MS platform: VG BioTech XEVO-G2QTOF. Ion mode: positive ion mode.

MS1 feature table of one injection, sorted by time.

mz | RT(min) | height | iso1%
173.129 | 10.52 | 1.9e2 | -
132.532 | 10.52 | 2.2e2 | -
91.500 | 10.52 | 1.5e2 | -
638.241 | 10.53 | 2.3e2 | -
355.098 | 10.53 | 1.6e2 | -
112.517 | 10.53 | 2.5e2 | -
267.270 | 10.53 | 1.5e2 | -
195.993 | 10.53 | 1.4e2 | -
283.263 | 10.54 | 6.9e2 | -
640.250 | 10.54 | 1.7e2 | -
110.023 | 10.54 | 1.3e2 | -
223.989 | 10.54 | 3.8e2 | 19
273.132 | 10.54 | 2.4e2 | -
156.989 | 10.54 | 2.0e2 | -
608.290 | 10.54 | 1.8e2 | -
224.161 | 10.54 | 1.6e2 | -
169.090 | 10.54 | 1.5e2 | -
187.985 | 10.55 | 1.7e2 | -
91.503 | 10.55 | 3.4e2 | -
592.272 | 10.55 | 1.5e2 | -
591.254 | 10.56 | 2.8e2 | -
163.039 | 10.56 | 2.3e2 | -
156.993 | 10.56 | 2.3e2 | -
140.996 | 10.56 | 3.1e2 | -
510.429 | 10.56 | 1.3e2 | -
182.964 | 10.56 | 2.8e2 | -
579.289 | 10.57 | 2.9e2 | -
190.958 | 10.57 | 1.3e2 | -
169.084 | 10.57 | 2.6e2 | -
106.086 | 10.57 | 1.5e2 | -
524.435 | 10.57 | 1.5e2 | -
458.381 | 10.58 | 1.4e2 | -
149.930 | 10.58 | 1.4e2 | -
493.396 | 10.58 | 3.5e2 | -
284.910 | 10.58 | 3.5e2 | -
579.282 | 10.58 | 2.7e2 | -
512.403 | 10.58 | 2.2e2 | -
449.332 | 10.58 | 2.2e2 | -
224.163 | 10.58 | 2.0e2 | -
147.930 | 10.58 | 1.7e2 | -
174.959 | 10.58 | 1.4e2 | -
178.992 | 10.58 | 1.4e2 | -
91.500 | 10.58 | 1.4e2 | -
538.448 | 10.59 | 6.5e2 | 27
149.024 | 10.59 | 2.0e2 | -
531.346 | 10.59 | 1.9e2 | -
449.108 | 10.59 | 1.4e2 | -
113.017 | 10.59 | 3.3e2 | -
140.993 | 10.59 | 2.4e2 | -
505.287 | 10.59 | 2.0e2 | -
539.459 | 10.60 | 3.6e2 | -
457.377 | 10.60 | 2.6e2 | -
622.256 | 10.60 | 2.1e2 | -
224.159 | 10.60 | 2.0e2 | -
449.324 | 10.60 | 1.5e2 | -
265.253 | 10.60 | 1.4e2 | -
512.392 | 10.60 | 2.0e2 | -
510.412 | 10.60 | 1.8e2 | -
625.269 | 10.60 | 1.5e2 | -
284.272 | 10.60 | 1.3e2 | -
624.248 | 10.61 | 3.5e2 | 38
538.457 | 10.61 | 2.4e2 | -
538.438 | 10.61 | 1.3e2 | -
142.129 | 10.61 | 1.3e2 | -
622.239 | 10.61 | 3.0e2 | -
156.988 | 10.61 | 1.7e2 | -
493.377 | 10.61 | 1.5e2 | -
255.231 | 10.62 | 1.8e2 | -
188.957 | 10.65 | 1.9e2 | -
113.015 | 10.66 | 2.5e2 | -
182.959 | 10.66 | 2.2e2 | -
156.991 | 10.66 | 1.7e2 | -
101.072 | 10.66 | 1.4e2 | -
169.087 | 10.66 | 2.6e2 | -
267.263 | 10.66 | 2.2e2 | -
171.147 | 10.66 | 1.4e2 | -
141.983 | 10.67 | 2.7e2 | -
99.512 | 10.67 | 1.8e2 | -
147.929 | 10.67 | 1.7e2 | -
591.259 | 10.67 | 1.4e2 | -
284.913 | 10.67 | 3.2e2 | -
186.979 | 10.68 | 3.6e2 | -
223.984 | 10.68 | 2.5e2 | -
114.017 | 10.68 | 1.3e2 | -
149.931 | 10.68 | 1.3e2 | -
111.521 | 10.68 | 6.8e2 | -
130.051 | 10.68 | 1.5e2 | -
130.159 | 10.68 | 1.3e2 | -
158.962 | 10.68 | 1.7e2 | -
128.109 | 10.68 | 1.4e2 | -
85.075 | 10.69 | 1.9e2 | -
102.130 | 10.69 | 2.0e2 | -
667.278 | 10.70 | 1.4e2 | -
90.505 | 10.70 | 5.7e2 | -
609.289 | 10.70 | 2.5e2 | -
112.518 | 10.70 | 3.7e2 | -
337.282 | 10.70 | 3.6e2 | -
171.151 | 10.70 | 1.8e2 | -
85.079 | 10.70 | 1.6e2 | -
113.016 | 10.71 | 4.2e2 | -
